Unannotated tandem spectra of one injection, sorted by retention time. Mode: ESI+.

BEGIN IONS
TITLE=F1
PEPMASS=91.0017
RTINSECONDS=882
76.930 7
78.996 29
79.015 4
79.997 12
87.001 12
87.894 5
88.004 100
88.026 19
89.002 16
END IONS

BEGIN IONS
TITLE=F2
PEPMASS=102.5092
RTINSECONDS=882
79.018 24
80.017 5
80.931 6
81.011 4
81.938 6
81.997 16
82.995 6
88.023 100
90.018 6
91.001 49
92.002 10
92.944 3
92.998 5
96.131 5
97.027 37
100.001 4
100.028 10
100.136 2
101.005 6
END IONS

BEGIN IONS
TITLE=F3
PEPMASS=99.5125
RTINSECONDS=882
78.999 21
82.995 25
87.005 100
87.113 12
88.002 67
89.001 21
90.950 32
96.012 27
96.887 31
97.033 39
97.090 14
END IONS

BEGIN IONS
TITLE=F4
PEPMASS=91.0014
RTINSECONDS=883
78.999 62
79.019 27
83.997 20
84.992 27
87.004 40
88.005 100
88.023 48
89.015 17
END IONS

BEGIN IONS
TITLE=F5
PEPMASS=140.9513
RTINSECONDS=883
90.949 11
98.897 3
98.977 34
99.937 5
100.948 5
113.963 15
114.959 5
114.980 4
116.981 8
117.012 5
118.944 5
121.155 3
125.971 8
126.969 5
128.951 5
129.946 4
135.001 9
138.952 6
140.952 100
END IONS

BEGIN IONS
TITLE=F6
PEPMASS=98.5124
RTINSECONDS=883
77.999 15
87.004 100
87.124 7
88.005 13
88.999 8
90.007 5
95.013 11
96.009 68
97.010 23
END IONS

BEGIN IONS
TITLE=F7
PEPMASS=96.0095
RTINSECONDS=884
81.034 13
88.994 10
91.999 10
92.948 9
93.000 100
93.083 20
94.000 11
96.011 11
END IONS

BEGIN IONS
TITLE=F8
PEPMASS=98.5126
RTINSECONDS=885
77.998 20
79.021 7
86.006 26
87.005 100
88.957 6
89.956 9
90.949 5
96.010 78
97.011 16
END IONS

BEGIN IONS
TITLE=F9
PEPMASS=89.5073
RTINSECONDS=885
77.999 22
82.998 4
86.008 6
87.004 100
88.002 4
END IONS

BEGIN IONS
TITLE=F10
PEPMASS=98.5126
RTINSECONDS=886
77.004 5
77.998 11
80.001 5
86.007 6
87.004 100
88.005 8
88.020 5
90.949 6
91.006 4
92.949 2
96.010 50
END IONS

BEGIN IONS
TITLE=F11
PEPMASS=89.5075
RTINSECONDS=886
78.000 21
82.999 3
86.006 5
87.005 100
88.006 4
END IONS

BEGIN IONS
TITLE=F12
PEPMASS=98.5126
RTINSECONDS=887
77.998 10
78.999 9
86.007 4
87.005 100
88.007 15
88.024 9
88.953 5
90.949 12
95.010 5
96.010 37
97.010 7
END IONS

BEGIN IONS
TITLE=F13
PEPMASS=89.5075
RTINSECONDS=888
78.000 9
82.997 3
86.007 3
87.004 100
88.004 8
END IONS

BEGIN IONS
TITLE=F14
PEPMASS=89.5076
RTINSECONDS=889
78.000 19
82.997 3
86.006 4
87.005 100
END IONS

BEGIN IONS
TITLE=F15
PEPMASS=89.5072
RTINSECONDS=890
77.999 16
82.997 3
86.006 8
87.005 100
END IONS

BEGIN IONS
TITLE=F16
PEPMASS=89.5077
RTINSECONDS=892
77.002 3
77.999 17
82.996 4
86.006 6
86.983 2
87.005 100
END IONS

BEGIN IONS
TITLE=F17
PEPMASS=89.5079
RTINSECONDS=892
77.999 17
82.997 4
86.007 9
87.005 100
END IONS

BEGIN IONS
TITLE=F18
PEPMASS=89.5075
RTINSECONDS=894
77.999 9
86.007 6
87.005 100
END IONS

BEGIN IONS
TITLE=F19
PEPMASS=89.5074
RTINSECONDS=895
77.999 19
82.997 2
86.008 3
87.004 100
END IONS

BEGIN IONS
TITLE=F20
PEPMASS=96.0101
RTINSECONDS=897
78.000 26
79.000 4
79.996 3
82.997 4
86.007 4
87.005 100
88.005 9
89.999 3
91.001 4
96.011 21
END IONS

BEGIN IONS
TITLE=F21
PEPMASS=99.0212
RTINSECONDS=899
74.938 8
77.998 11
78.999 13
82.999 10
86.004 9
87.005 100
87.118 5
88.004 14
89.001 7
90.952 8
96.012 29
END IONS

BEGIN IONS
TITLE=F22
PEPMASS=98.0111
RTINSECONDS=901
77.999 21
78.999 7
84.000 6
86.007 12
87.005 100
87.944 5
88.002 7
89.966 8
90.946 16
94.942 5
95.999 5
96.006 6
98.014 7
END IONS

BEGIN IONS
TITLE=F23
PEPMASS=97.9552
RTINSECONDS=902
74.915 4
78.001 15
78.083 8
78.999 9
81.939 10
87.005 100
88.006 9
90.948 19
95.012 15
96.012 37
END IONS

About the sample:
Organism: Citrus sinensis
MS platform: maXis 4G
Extract: ethanol
Strain: Valencia orange
Material: leaf
Study: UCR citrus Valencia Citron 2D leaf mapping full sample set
